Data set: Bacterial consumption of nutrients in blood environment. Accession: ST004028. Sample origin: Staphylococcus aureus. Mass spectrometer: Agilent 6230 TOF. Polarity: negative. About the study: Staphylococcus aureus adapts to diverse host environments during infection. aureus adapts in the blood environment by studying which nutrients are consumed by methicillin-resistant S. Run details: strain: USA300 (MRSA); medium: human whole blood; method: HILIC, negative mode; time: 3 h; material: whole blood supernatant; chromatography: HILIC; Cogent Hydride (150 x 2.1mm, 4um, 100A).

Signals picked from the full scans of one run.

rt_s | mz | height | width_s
1123 | 528.839 | 6.9e3 | 76
1124 | 240.930 | 9.4e3 | 12
1124 | 460.869 | 8.2e3 | 45
1124 | 205.960 | 8.0e3 | 166
1124 | 482.859 | 6.5e3 | 23
1125 | 236.950 | 7.3e3 | 28
1125 | 294.894 | 6.7e3 | 11
1125 | 484.868 | 6.6e3 | 10
1127 | 362.930 | 8.7e3 | 5
1127 | 444.884 | 7.3e3 | 19
1127 | 338.899 | 6.4e3 | 19
1131 | 211.963 | 9.6e3 | 15
1131 | 289.942 | 9.6e3 | 155
1131 | 434.870 | 6.8e3 | 114
1131 | 317.939 | 6.2e3 | 37
1132 | 322.922 | 7.9e3 | 65
1133 | 508.859 | 6.4e3 | 24
1134 | 111.861 | 1.3e4 | 17
1134 | 462.854 | 6.7e3 | 43
1134 | 205.961 | 6.6e3 | 6
1135 | 190.933 | 7.7e3 | 15
1136 | 450.854 | 6.2e3 | 27
1136 | 500.854 | 6.2e3 | 27
1137 | 1021.635 | 1.3e4 | 12
1137 | 1037.998 | 1.0e4 | 31
1137 | 474.878 | 6.3e3 | 9
1138 | 290.933 | 1.0e4 | 13
1138 | 362.934 | 8.2e3 | 8
1138 | 342.993 | 6.5e3 | 74
1139 | 532.833 | 7.2e3 | 21
1140 | 276.922 | 7.7e3 | 33
1141 | 352.916 | 7.3e3 | 40
1141 | 326.907 | 6.2e3 | 42
1142 | 362.888 | 1.3e4 | 7
1143 | 346.908 | 1.2e4 | 82
1143 | 175.963 | 7.9e3 | 17
1143 | 283.003 | 6.8e3 | 28
1145 | 209.959 | 1.7e4 | 19
1145 | 205.959 | 8.0e3 | 9
1146 | 128.972 | 1.4e4 | 47
1146 | 308.922 | 9.0e3 | 137
1146 | 211.955 | 8.4e3 | 9
1146 | 498.838 | 6.3e3 | 18
1146 | 474.874 | 6.2e3 | 8
1147 | 522.831 | 9.1e3 | 69
1147 | 262.930 | 9.0e3 | 32
1147 | 452.861 | 6.5e3 | 28
1147 | 1038.029 | 6.4e3 | 7
1148 | 234.918 | 8.1e3 | 15
1148 | 490.858 | 6.4e3 | 12
1149 | 376.908 | 1.0e4 | 234
1151 | 362.933 | 8.8e3 | 8
1151 | 524.826 | 6.2e3 | 21
1152 | 362.881 | 1.6e4 | 166
1152 | 175.965 | 7.8e3 | 13
1152 | 354.921 | 7.5e3 | 12
1152 | 550.850 | 6.6e3 | 11
1153 | 290.938 | 1.1e4 | 50
1153 | 211.957 | 1.0e4 | 10
1153 | 116.954 | 6.5e3 | 11
1154 | 212.958 | 1.3e4 | 55
1154 | 460.868 | 7.7e3 | 75
1154 | 532.828 | 6.8e3 | 32
1154 | 252.939 | 6.7e3 | 7
1155 | 456.865 | 7.2e3 | 90
1155 | 236.948 | 7.1e3 | 32
1155 | 484.864 | 6.2e3 | 6
1156 | 209.933 | 1.7e4 | 15
1156 | 137.007 | 8.7e3 | 19
1156 | 354.926 | 8.5e3 | 8
1156 | 234.916 | 8.2e3 | 17
1157 | 196.952 | 1.0e4 | 54
1157 | 432.870 | 7.5e3 | 21
1158 | 528.840 | 6.7e3 | 15
1158 | 190.930 | 6.4e3 | 16
1158 | 284.944 | 6.3e3 | 12
1159 | 1021.629 | 1.3e4 | 19
1159 | 476.853 | 6.3e3 | 26
1160 | 444.885 | 7.0e3 | 19
1160 | 474.870 | 6.4e3 | 17
1160 | 462.856 | 6.3e3 | 10
1161 | 234.917 | 8.8e3 | 125
1161 | 446.883 | 8.0e3 | 6
1162 | 424.890 | 7.2e3 | 74
1162 | 470.867 | 6.2e3 | 14
1163 | 354.921 | 7.9e3 | 8
1164 | 550.860 | 8.7e3 | 62
1164 | 582.838 | 6.5e3 | 16
1164 | 542.834 | 6.2e3 | 43
1165 | 252.935 | 6.6e3 | 12
1166 | 209.957 | 1.6e4 | 11
1166 | 212.956 | 1.2e4 | 16
1166 | 466.873 | 8.2e3 | 45
1166 | 452.856 | 6.6e3 | 22
1166 | 530.829 | 6.1e3 | 16
1167 | 90.132 | 1.6e4 | 19
1167 | 502.854 | 6.5e3 | 9
1167 | 318.930 | 6.4e3 | 10
1167 | 422.859 | 6.3e3 | 66
1168 | 290.933 | 9.5e3 | 15
